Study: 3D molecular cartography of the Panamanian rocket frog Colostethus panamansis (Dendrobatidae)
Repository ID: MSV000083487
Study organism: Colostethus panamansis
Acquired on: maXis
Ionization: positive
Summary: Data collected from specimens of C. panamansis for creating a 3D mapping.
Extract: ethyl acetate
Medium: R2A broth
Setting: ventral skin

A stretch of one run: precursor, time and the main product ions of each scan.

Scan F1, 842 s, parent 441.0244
373.0407;100%
355.0283;35%
274.0111;16%
374.0457;14%
194.0268;11%
276.0257;8%
204.0023;7%
371.1618;5%
356.0275;5%
288.0221;4%
375.0428;4%
314.0007;4%
315.2151;4%
311.0390;4%
195.0297;3%
275.0053;3%
395.2227;3%
347.0728;3%

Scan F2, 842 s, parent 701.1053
373.0423;100%
351.0604;90%
194.0220;82%
544.0754;41%
701.1121;36%
333.0505;18%
352.0594;15%
374.0457;10%
546.0789;9%
545.0807;8%
375.0462;7%
195.0233;7%
413.0334;6%
353.0630;6%
289.0576;6%
698.4536;4%
334.0556;4%
536.0385;4%

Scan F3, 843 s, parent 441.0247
373.0453;100%
355.0320;22%
374.0440;14%
274.0128;14%
314.0024;10%
311.0392;9%
194.0212;6%
375.0475;5%
175.0394;5%
223.0042;4%
288.0293;4%
230.0265;4%
395.0326;3%
236.0250;3%
204.0090;3%
330.0464;3%
329.0582;3%
371.1689;3%

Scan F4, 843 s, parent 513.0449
373.0422;100%
374.0420;15%
355.0277;11%
276.0191;10%
375.0486;10%
194.0194;9%
162.9987;8%
184.9763;6%
413.0305;6%
274.0044;6%
311.0424;5%
356.0342;4%
511.2351;3%
248.0318;3%
371.0200;3%
347.0629;3%
220.0077;3%
131.0073;3%

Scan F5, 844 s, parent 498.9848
373.0394;100%
247.9929;17%
355.0298;15%
374.0452;15%
274.0150;11%
226.9525;11%
158.9629;10%
314.0140;8%
329.0593;7%
276.0262;7%
184.9780;7%
430.9967;5%
194.0248;5%
288.0304;5%
258.0169;4%
475.1977;4%
375.0514;4%
204.0105;4%

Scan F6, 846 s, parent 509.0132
373.0406;100%
355.0295;16%
374.0436;14%
375.0412;5%
194.0183;4%
276.0325;4%
274.0099;4%
314.0036;3%
311.0410;3%
248.0319;3%
204.0071;3%
288.0273;3%
441.0269;3%
275.0139;2%
413.0440;2%
220.0021;2%

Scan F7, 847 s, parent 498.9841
373.0428;100%
226.9510;15%
355.0355;14%
374.0408;13%
158.9635;9%
375.0486;7%
247.9951;5%
274.0112;5%
433.0000;5%
194.0201;4%
184.9803;4%
314.0113;4%
430.9980;3%
223.0009;3%
357.0225;3%
193.0397;3%
197.0640;3%
123.0437;3%

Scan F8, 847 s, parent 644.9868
373.0422;100%
441.0275;30%
374.0439;14%
355.0326;6%
442.0294;6%
413.0262;5%
395.0213;4%
329.0735;3%
375.0365;3%
247.9902;3%
194.0188;3%
642.4264;3%
314.0119;2%
184.9780;2%
351.0518;2%
356.0454;2%
176.0270;2%

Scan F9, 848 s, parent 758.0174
758.0187;100%
441.0264;28%
373.0432;28%
226.9518;25%
216.9190;25%
430.9977;16%
362.9322;14%
420.8778;13%
483.0380;12%
488.8724;11%
535.0178;10%
551.0308;9%
158.9634;9%
695.0259;8%
488.9698;7%
352.8658;7%
490.9556;7%
756.4998;7%

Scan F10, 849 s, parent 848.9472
441.0264;100%
373.0412;61%
509.0164;36%
723.0984;25%
226.9490;22%
577.0013;17%
442.0301;13%
375.0429;10%
463.0086;7%
530.9982;7%
645.0132;7%
374.0485;6%
724.0834;6%
510.0192;6%
362.9204;5%
158.9647;5%
481.0286;5%
504.9891;5%

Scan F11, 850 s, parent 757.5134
757.5175;100%
226.9538;30%
158.9598;11%
420.8860;9%
373.0350;8%
216.9183;6%
352.8943;6%
218.9193;5%
509.0264;5%
294.9358;5%
441.0168;4%
362.9280;4%
430.9900;4%
329.0781;4%
442.9896;4%
186.1309;4%
516.0862;4%
282.9799;3%

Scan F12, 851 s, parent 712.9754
373.0405;100%
441.0270;51%
509.0187;10%
442.0338;9%
374.0454;8%
226.9547;8%
158.9630;5%
413.0356;5%
575.5040;4%
375.0446;4%
164.0029;3%
549.4783;3%
430.9069;3%
456.9254;2%
375.0743;2%
443.0252;2%
481.0264;2%

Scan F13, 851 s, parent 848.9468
441.0299;100%
373.0425;61%
509.0179;60%
577.0034;26%
442.0301;21%
226.9491;18%
530.9896;15%
443.0263;13%
374.0456;12%
645.0020;11%
158.9650;10%
723.0992;9%
510.0165;9%
511.0139;7%
375.0381;6%
463.0154;6%
846.0879;6%
566.8943;5%

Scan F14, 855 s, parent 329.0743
198.0376;100%
329.0775;49%
172.0418;18%
287.0677;18%
180.0230;11%
199.0450;9%
242.0466;7%
241.0666;6%
270.0418;3%
166.0477;3%
327.2212;2%
288.0616;2%
197.0552;2%
156.0263;2%
252.0897;2%
154.9717;2%
172.0903;2%
116.9917;2%

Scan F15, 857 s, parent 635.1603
329.0776;100%
198.0376;18%
172.0390;14%
180.0246;13%
331.0769;10%
330.0841;10%
373.0403;7%
287.0699;4%
226.9489;2%

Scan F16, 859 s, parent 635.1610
329.0771;100%
198.0354;17%
180.0268;12%
330.0814;8%
287.0680;7%
331.0751;4%
172.0359;4%
373.0462;2%

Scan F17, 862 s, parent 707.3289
563.5040;100%
564.5068;73%
229.1545;73%
276.1085;51%
138.0536;45%
396.2122;31%
168.0665;26%
378.2040;22%
337.1760;21%
230.1508;19%
126.0519;18%
309.1819;17%
186.0762;14%
307.1637;14%
292.2001;13%
238.2246;12%
280.2610;12%
235.1428;11%

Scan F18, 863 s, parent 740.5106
603.5334;100%
164.0081;64%
120.9672;34%
599.5049;30%
577.5126;25%
265.2566;22%
697.4872;15%
740.5115;15%
698.4860;14%
109.1040;13%
597.4867;13%
441.2257;11%
600.5057;10%
339.2956;9%
180.0250;9%
329.0710;8%
95.0846;8%
576.4958;8%

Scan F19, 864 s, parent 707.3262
563.5029;100%
229.1533;80%
564.5123;61%
168.0629;42%
138.0553;41%
378.1982;38%
276.1072;35%
354.2017;27%
186.0739;25%
396.2117;23%
307.1631;17%
337.1737;16%
565.5138;13%
230.1549;12%
336.1907;12%
187.0798;12%
397.2137;12%
223.1039;12%

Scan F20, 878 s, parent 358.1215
212.1033;100%
211.0936;91%
358.1249;21%
166.0957;20%
149.0730;14%
165.0916;12%
164.0771;12%
132.9720;11%
165.1059;10%
340.1047;9%
168.0959;9%
312.1061;8%
231.0082;8%
193.0999;8%
336.2700;8%
151.9472;7%
156.0544;7%
190.1180;7%

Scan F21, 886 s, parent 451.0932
152.0562;100%
213.0151;31%
280.2743;15%
115.0366;11%
135.0297;10%
157.0993;9%
153.0648;9%
398.2223;9%
236.0780;9%
233.0496;9%
313.1380;9%
214.0340;8%
335.3068;8%
238.0938;7%
270.8550;7%
253.9616;7%
112.0497;7%
178.0556;7%

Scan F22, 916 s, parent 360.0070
212.1021;100%
211.0964;78%
358.1247;67%
340.1108;18%
312.1179;14%
213.1009;13%
114.0696;10%
282.1238;9%
276.9891;9%
184.0622;9%
210.0894;9%
290.9783;8%
176.1191;7%
185.0499;7%
252.1225;7%
139.0668;7%
186.1221;7%
322.9994;7%

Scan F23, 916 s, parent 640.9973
602.0175;100%
526.1858;75%
551.1567;73%
515.1230;72%
380.1134;69%
440.0103;68%
578.6516;67%
621.5174;67%
450.4600;67%
482.7207;65%
469.6584;64%
628.2203;64%
557.0146;63%
580.7211;63%
638.2682;63%
448.1640;61%
485.1505;61%
225.1230;60%

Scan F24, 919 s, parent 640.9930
602.0129;100%
166.0846;92%
319.0993;77%
585.0046;61%
333.2215;58%
478.9996;58%
624.3469;57%
185.0586;55%
298.9544;55%
507.3018;55%
127.0817;55%
152.0589;54%
542.6530;52%
459.1596;51%
498.7220;51%
521.1099;50%
483.6509;50%
622.1704;50%

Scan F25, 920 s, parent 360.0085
212.1035;100%
358.1277;70%
211.0942;62%
312.1268;17%
213.1064;13%
279.9660;12%
176.0718;9%
327.1914;9%
333.7460;9%
346.0849;9%
284.1639;9%
266.8497;8%
190.1354;8%
280.9730;8%
297.9910;8%
340.1217;8%
154.8855;8%
210.0848;7%

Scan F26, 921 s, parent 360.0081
212.1032;100%
358.1219;60%
211.0940;58%
210.0876;18%
340.1174;14%
215.1162;11%
166.0989;10%
250.0731;10%
165.0884;10%
287.9842;10%
268.0790;10%
215.0734;9%
152.0568;9%
129.1054;9%
152.0431;8%
322.0293;8%
213.1111;8%
288.9825;8%

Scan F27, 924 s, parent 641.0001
602.0258;100%
638.3293;36%
129.1031;31%
136.0798;28%
513.6860;26%
595.5455;24%
532.1556;24%
621.1700;24%
155.1210;22%
452.5403;21%
477.1259;20%
512.7015;20%
591.6110;20%
536.2462;20%
546.2317;20%
173.0893;20%
201.1235;20%
447.6898;20%

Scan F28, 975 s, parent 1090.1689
364.0641;100%
152.0571;49%
727.1279;26%
365.0656;19%
386.0413;11%
793.0682;9%
728.1226;8%
366.0747;7%
599.1272;7%
230.0563;6%
525.9969;6%
536.0341;6%
681.5268;6%
902.5449;6%
635.4830;5%
888.1283;5%
211.0334;5%
892.9545;5%

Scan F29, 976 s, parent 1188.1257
364.0652;100%
727.1216;32%
152.0600;25%
728.1228;15%
386.0475;14%
652.0598;14%
444.0253;10%
993.4367;10%
950.7704;9%
221.0617;8%
802.1849;8%
383.1075;7%
961.1616;7%
817.9868;7%
506.6828;7%
944.9447;7%
448.0208;7%
779.4368;7%

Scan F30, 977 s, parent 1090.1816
364.0644;100%
152.0556;50%
365.0663;23%
727.1234;18%
728.1277;11%
386.0491;9%
354.1736;7%
1020.4110;7%
190.0625;6%
622.1045;5%
993.3446;5%
183.0340;5%
793.0676;5%
514.0109;5%
153.0562;4%
771.0565;4%
509.3090;4%
929.9095;4%

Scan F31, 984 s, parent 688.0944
152.0562;100%
364.0663;30%
307.0067;11%
550.4827;9%
110.0748;8%
402.1003;7%
463.1193;7%
622.0442;7%
291.1340;7%
424.1028;7%
632.9417;7%
250.0972;7%
324.8428;6%
524.1640;6%
294.1260;6%
303.9476;6%
365.0739;6%
469.8190;6%

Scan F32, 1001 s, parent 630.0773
112.0498;100%
213.0173;14%
152.0520;13%
173.0905;8%
456.1088;7%
282.1396;7%
531.0565;7%
367.6996;7%
380.0823;7%
306.1536;7%
343.9207;7%
192.0542;6%
347.0369;6%
492.1026;6%
306.0001;6%
580.2994;6%
97.0676;6%
239.0572;6%

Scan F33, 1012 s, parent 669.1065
622.0287;100%
152.0548;79%
623.0286;18%
112.0522;13%
477.9778;10%
504.7079;8%
99.0464;8%
139.0557;7%
468.8876;7%
319.9108;7%
136.0626;7%
558.0070;7%
420.0855;6%
176.9933;6%
465.0894;6%
541.2360;6%
126.0705;6%
347.0226;6%

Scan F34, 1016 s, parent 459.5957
152.0563;100%
136.0630;42%
112.0508;19%
153.0372;10%
153.0652;10%
226.0846;8%
347.0204;8%
166.0801;8%
320.0134;7%
298.8996;6%
136.9301;6%
150.0813;6%
97.0319;6%
163.0320;6%
256.1178;6%
364.1587;6%
428.0499;5%
232.0889;5%

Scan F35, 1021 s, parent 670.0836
622.0282;100%
152.0565;89%
112.0516;18%
623.0366;15%
153.0589;12%
306.0407;11%
253.1129;10%
624.0446;9%
623.9899;9%
617.7703;8%
192.0995;8%
325.1332;7%
540.9984;7%
444.7948;7%
316.1025;7%
516.9590;7%
477.9557;7%
569.9742;7%

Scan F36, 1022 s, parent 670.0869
622.0273;100%
152.0561;69%
623.0432;49%
112.0475;28%
420.0815;11%
421.0841;9%
265.9902;8%
153.0406;8%
288.0350;8%
176.9884;8%
471.9887;7%
621.9200;7%
308.1280;6%
413.0987;6%
182.0495;6%
475.0931;6%
97.0294;6%
456.0846;6%

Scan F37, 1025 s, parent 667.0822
622.0273;100%
152.0571;25%
623.0269;22%
112.0497;21%
135.0312;11%
540.0095;8%
569.0687;5%
143.9333;5%
392.0237;5%
268.9732;5%
591.2296;5%
154.0498;5%
460.0793;4%
468.0193;4%
227.0624;4%
607.2485;4%
272.0807;4%
332.0882;4%

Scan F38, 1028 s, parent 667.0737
622.0270;100%
152.0549;50%
623.0324;15%
135.0364;15%
540.0013;7%
166.0732;7%
176.9930;7%
392.9402;7%
97.0276;7%
230.0700;7%
342.0467;6%
370.0526;6%
296.0922;6%
650.0381;6%
501.8277;6%
313.0391;6%
424.9893;6%
558.0294;5%

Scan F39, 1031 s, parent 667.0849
622.0285;100%
152.0575;21%
623.0197;17%
475.9904;10%
136.0594;8%
112.0546;7%
540.0022;7%
420.0807;6%
649.2395;5%
413.9732;5%
419.8080;4%
427.0822;4%
343.9844;4%
183.1497;4%
622.1404;4%
320.0551;4%
417.9615;4%
559.0174;4%

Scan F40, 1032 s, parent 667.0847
622.0253;100%
152.0566;42%
623.0142;19%
477.9885;10%
112.0467;8%
420.0855;7%
443.0805;6%
478.8676;6%
323.9450;6%
553.0328;6%
153.0354;6%
362.9790;5%
153.0610;5%
300.9605;5%
540.0077;5%
135.0307;5%
379.0648;5%
138.0519;5%

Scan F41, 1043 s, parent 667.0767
622.0272;100%
152.0566;26%
623.0339;20%
307.0412;12%
455.9993;10%
211.0256;10%
540.0289;9%
153.0452;9%
569.1488;8%
318.1440;7%
357.1328;7%
112.0474;7%
322.9619;7%
250.9066;6%
201.0882;6%
309.0301;5%
417.8219;5%
528.8646;5%

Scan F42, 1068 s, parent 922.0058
922.0129;100%
383.9523;7%
509.8917;7%
551.8264;6%
111.0481;6%
233.0750;5%
217.0522;5%
120.9691;5%
402.1251;5%
516.0068;4%
608.3953;4%
291.0691;4%
694.9211;4%
677.9587;4%

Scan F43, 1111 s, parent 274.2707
274.2733;100%
256.2633;21%
106.0882;6%
100.0744;4%
254.2492;4%
135.1145;3%
163.0759;2%
102.0951;2%
164.1247;2%
124.0765;2%
230.2432;2%
151.0035;2%
215.0641;2%
135.0766;2%
170.1029;2%
184.0680;2%
189.1001;2%
272.2606;2%

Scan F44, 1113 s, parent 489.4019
444.3531;100%
445.3549;24%
426.3458;12%
446.3433;10%
276.0717;8%
257.1097;6%
241.0835;6%
256.0946;6%
249.0620;6%
102.0497;6%
135.0310;5%
426.2570;5%
486.1751;5%
275.1714;5%
227.1314;5%
311.1145;5%
172.1042;5%
362.0781;5%

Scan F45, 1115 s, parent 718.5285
577.5237;100%
575.5075;31%
578.5166;31%
576.5062;14%
123.1179;6%
308.2946;5%
341.1119;5%
164.9229;5%
272.1616;5%
333.1656;5%
622.0397;5%
96.0848;5%
498.1936;5%
342.1379;5%
412.1328;5%
311.0922;5%
301.1089;5%
625.2242;4%

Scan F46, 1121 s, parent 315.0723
152.0545;100%
153.0416;44%
135.0269;12%
149.0530;8%
178.0565;7%
279.2302;7%
168.1023;7%
183.0922;7%
214.0945;7%
232.0540;7%
191.0539;6%
219.1340;6%
250.0696;6%
253.0341;6%
231.1375;6%
161.1289;6%
210.1192;6%
111.0788;5%

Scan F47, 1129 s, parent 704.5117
563.4997;100%
564.5154;41%
565.5132;16%
381.2874;10%
152.1572;10%
561.4945;9%
311.2617;9%
541.1880;9%
622.0289;9%
366.0699;8%
130.0502;8%
237.2183;7%
173.1147;7%
407.2510;7%
297.3063;7%
541.6829;7%
332.9319;7%
570.1636;7%

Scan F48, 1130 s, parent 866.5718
563.5027;100%
564.5070;54%
220.0381;11%
95.0851;8%
822.3518;7%
247.1350;6%
188.0942;6%
164.0059;5%
325.2761;5%
767.5261;5%
304.0733;5%
261.2291;5%
433.1921;5%
280.0847;5%
360.1375;5%
848.5532;5%
565.5198;5%
123.1417;5%

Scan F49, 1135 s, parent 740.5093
603.5370;100%
164.0069;32%
120.9653;15%
740.5202;13%
697.4690;12%
339.2916;11%
265.2564;11%
308.2905;9%
577.5112;7%
209.1118;7%
149.1332;6%
575.5043;6%
599.4923;6%
286.1053;6%
441.2445;6%
292.0762;5%
197.0750;5%
465.1270;5%

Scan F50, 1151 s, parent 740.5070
603.5330;100%
164.0066;28%
577.5176;27%
599.5015;16%
120.9657;16%
740.5088;12%
597.4883;11%
578.5306;9%
265.2580;9%
697.4772;8%
575.5043;7%
604.5210;7%
308.2936;6%
698.4679;6%
737.3238;5%
121.0998;4%
321.2765;4%
576.5132;3%

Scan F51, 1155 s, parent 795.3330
795.3389;100%
705.3536;13%
173.0824;8%
750.3466;7%
401.2158;7%
402.2198;6%
257.1837;6%
749.3192;5%
577.5043;5%
703.3397;5%
577.5439;5%
701.3408;5%
603.2783;5%
213.9755;4%
706.3627;4%
385.3262;4%
563.1672;4%
187.1079;4%

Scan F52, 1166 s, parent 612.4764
322.2385;100%
340.2471;81%
209.1887;52%
132.0635;32%
358.2580;26%
299.2542;23%
114.0521;22%
341.2512;20%
609.4374;16%
369.3381;16%
517.2806;14%
150.0790;10%
141.1317;10%
226.2181;10%
97.0968;9%
111.1165;9%
151.1157;9%
323.2382;9%

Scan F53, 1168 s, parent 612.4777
322.2380;100%
340.2479;97%
209.1879;41%
132.0647;40%
341.2466;22%
226.2183;17%
323.2370;16%
280.2305;16%
114.0571;13%
369.3319;12%
359.2740;11%
358.2556;10%
299.2603;10%
210.1966;9%
96.0521;9%
135.1714;8%
300.2516;8%
167.1457;8%

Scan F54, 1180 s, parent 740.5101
603.5339;100%
164.0082;56%
599.5038;36%
577.5161;34%
697.4833;24%
600.5029;19%
120.9658;18%
578.5212;14%
265.2514;13%
738.5024;12%
698.4822;11%
597.4879;11%
339.2881;11%
575.5087;10%
308.2900;10%
598.4934;8%
695.4633;8%
413.2102;5%

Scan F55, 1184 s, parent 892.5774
589.5181;100%
590.5244;42%
188.0918;12%
220.0396;10%
591.5321;9%
808.5500;6%
748.4863;5%
290.0387;4%
109.1011;4%
268.0566;4%
558.3194;4%
304.0753;3%
137.1320;3%
206.0207;3%
152.0680;3%
594.5557;3%
589.4495;3%
576.4968;3%

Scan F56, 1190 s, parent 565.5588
282.2784;100%
310.3097;77%
281.2962;27%
311.3113;24%
299.3050;19%
327.3306;16%
309.3276;15%
212.9763;12%
190.9927;11%
283.2712;10%
283.2917;10%
300.3191;9%
115.0723;9%
563.3747;8%
359.0010;8%
213.9834;8%
477.1983;7%
206.9709;7%

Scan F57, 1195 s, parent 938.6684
299.2602;100%
579.5352;86%
355.3190;67%
580.5408;35%
356.3274;13%
581.5302;10%
788.5257;9%
300.2578;8%
790.5109;7%
734.4990;6%
902.3560;6%
124.0901;6%
327.2806;6%
789.5614;6%
645.3827;6%
384.2404;5%
876.2985;5%
127.0433;5%

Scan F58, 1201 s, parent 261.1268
261.1286;100%
215.1228;8%
188.0526;8%
245.1588;8%
217.1158;7%
184.0937;7%
218.1543;7%
144.0533;6%
123.1188;6%
227.1184;6%
189.0488;6%
205.1560;6%
123.0829;6%
135.0945;5%
159.0936;5%
243.0753;5%
173.1245;5%
197.1140;5%

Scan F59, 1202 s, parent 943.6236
943.6364;100%
299.2584;15%
355.3201;12%
300.2585;11%
356.3232;10%
570.9736;8%
212.9788;7%
380.9797;6%
109.0988;6%
402.9448;6%
164.0698;5%
407.3232;5%
377.2930;5%
909.7230;5%
362.9797;5%
649.1611;5%
593.3601;5%
580.5209;4%

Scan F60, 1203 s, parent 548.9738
212.9762;100%
402.9582;75%
190.9966;20%
234.9605;18%
340.9491;17%
546.5140;12%
332.9917;11%
547.3462;11%
403.2634;11%
404.0639;11%
213.9721;10%
228.9428;9%
253.0880;9%
125.1344;9%
547.4052;8%
547.1525;8%
360.2901;7%
376.2307;7%

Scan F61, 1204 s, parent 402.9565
212.9750;100%
402.9586;33%
401.2155;19%
190.9894;19%
154.9715;16%
234.9515;12%
140.9926;10%
343.2137;9%
228.9532;9%
384.9423;9%
346.9643;8%
400.3119;8%
169.9867;8%
302.9819;8%
111.1241;7%
401.3008;7%
168.9830;6%
258.9653;6%

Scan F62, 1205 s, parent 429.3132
429.3172;100%
427.2999;14%
238.9923;7%
427.3510;5%
190.9891;5%
301.1456;4%
299.1499;3%
346.2343;3%
197.0884;3%
282.9783;3%
211.0526;3%
185.1229;3%
118.9225;2%
193.1377;2%
194.2075;2%
387.1824;2%
389.1837;2%
386.1568;2%

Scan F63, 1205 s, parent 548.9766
402.9624;100%
212.9750;82%
346.9780;15%
190.9905;14%
403.9749;13%
280.9935;11%
212.0105;10%
340.9529;10%
255.1358;9%
404.0517;9%
302.9814;9%
290.9884;8%
136.0862;8%
547.3292;8%
270.9285;6%
269.0562;6%
234.9576;6%
403.2675;6%

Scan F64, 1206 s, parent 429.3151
429.3178;100%
427.3037;17%
212.9731;9%
231.0269;5%
239.9906;5%
185.0167;4%
238.9926;4%
190.9920;4%
174.0990;4%
282.9851;3%
156.1032;3%
337.2698;3%
427.3707;3%
371.1637;3%
176.0407;3%
338.0771;3%
203.0584;3%
147.0038;3%

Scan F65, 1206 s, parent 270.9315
225.1601;100%
226.1446;25%
168.1007;23%
212.9761;19%
224.1249;14%
207.1492;11%
213.9799;10%
179.1189;10%
212.0858;8%
171.0916;7%
230.1480;6%
155.0678;6%
193.0981;6%
269.1625;6%
231.1170;6%
228.1221;6%
112.0734;6%
221.1080;5%

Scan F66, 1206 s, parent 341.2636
341.2647;100%
212.9731;27%
339.1823;8%
179.1637;7%
226.0342;7%
148.9937;6%
282.1724;6%
161.0930;6%
174.0437;6%
123.0691;6%
306.1708;6%
178.0781;5%
245.1620;5%
126.0027;5%
137.0811;5%
143.1167;5%
297.1638;5%
339.2192;5%

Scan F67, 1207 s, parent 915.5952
915.5965;100%
326.0598;13%
592.9492;10%
402.9681;9%
212.9736;8%
206.0213;6%
308.0456;6%
748.4826;6%
190.9899;6%
290.0389;5%
749.4974;4%
913.4211;4%
306.1376;4%
300.2642;4%
711.0991;4%
571.9651;4%
913.5922;3%
419.3537;3%

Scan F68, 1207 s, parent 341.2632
341.2631;100%
212.9741;34%
294.1797;13%
100.9619;12%
243.1257;12%
231.1226;11%
190.9944;9%
202.0978;8%
194.9613;7%
249.1193;7%
272.9571;7%
267.1731;6%
339.2948;6%
322.2500;6%
183.0660;6%
293.7081;6%
213.9763;6%
190.1318;6%

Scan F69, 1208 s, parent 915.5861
326.0618;100%
402.9609;99%
645.3487;53%
592.9435;51%
299.2550;41%
748.4910;35%
674.3826;33%
328.2853;33%
673.3694;32%
290.0462;31%
212.9819;28%
328.0649;28%
327.2862;27%
562.1594;27%
707.9429;25%
749.4905;25%
552.5097;25%
534.3245;24%

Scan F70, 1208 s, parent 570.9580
402.9606;100%
212.9751;40%
190.9857;16%
270.9366;11%
346.9685;8%
144.9814;8%
311.2946;8%
340.9643;8%
426.0518;7%
149.0254;7%
371.2188;7%
285.0433;7%
234.9589;7%
568.5705;6%
243.0808;6%
304.1498;6%
253.0516;6%
452.1567;6%

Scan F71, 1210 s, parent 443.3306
443.3336;100%
441.3163;15%
212.9697;13%
374.9848;9%
341.1904;9%
213.9698;8%
279.0332;8%
113.1095;7%
189.1217;6%
331.2017;6%
107.0816;6%
123.0409;6%
380.2122;6%
152.0654;6%
315.1878;6%
182.8933;5%
307.1275;5%
397.1664;5%

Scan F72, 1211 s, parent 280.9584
212.9736;100%
194.9673;14%
213.9785;13%
140.9876;11%
123.1151;9%
279.1621;8%
234.1100;8%
112.9570;8%
170.0684;7%
238.1008;7%
235.1699;6%
241.1312;6%
109.0574;6%
179.1311;6%
202.1370;6%
220.0591;6%
124.0854;5%
159.0880;5%

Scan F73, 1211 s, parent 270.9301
225.1571;100%
212.9752;39%
226.1583;21%
168.1021;20%
227.1461;9%
194.9706;9%
225.1252;8%
269.1895;8%
207.1492;7%
230.1438;6%
167.1450;6%
183.1247;5%
113.0950;5%
132.0771;5%
132.9936;5%
140.9885;5%
255.1613;5%
112.9369;4%

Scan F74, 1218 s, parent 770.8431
226.9496;100%
362.9260;24%
430.9125;15%
158.9619;13%
294.9406;7%
227.9558;5%
402.9574;3%
498.8938;3%
433.0016;3%
164.0070;2%
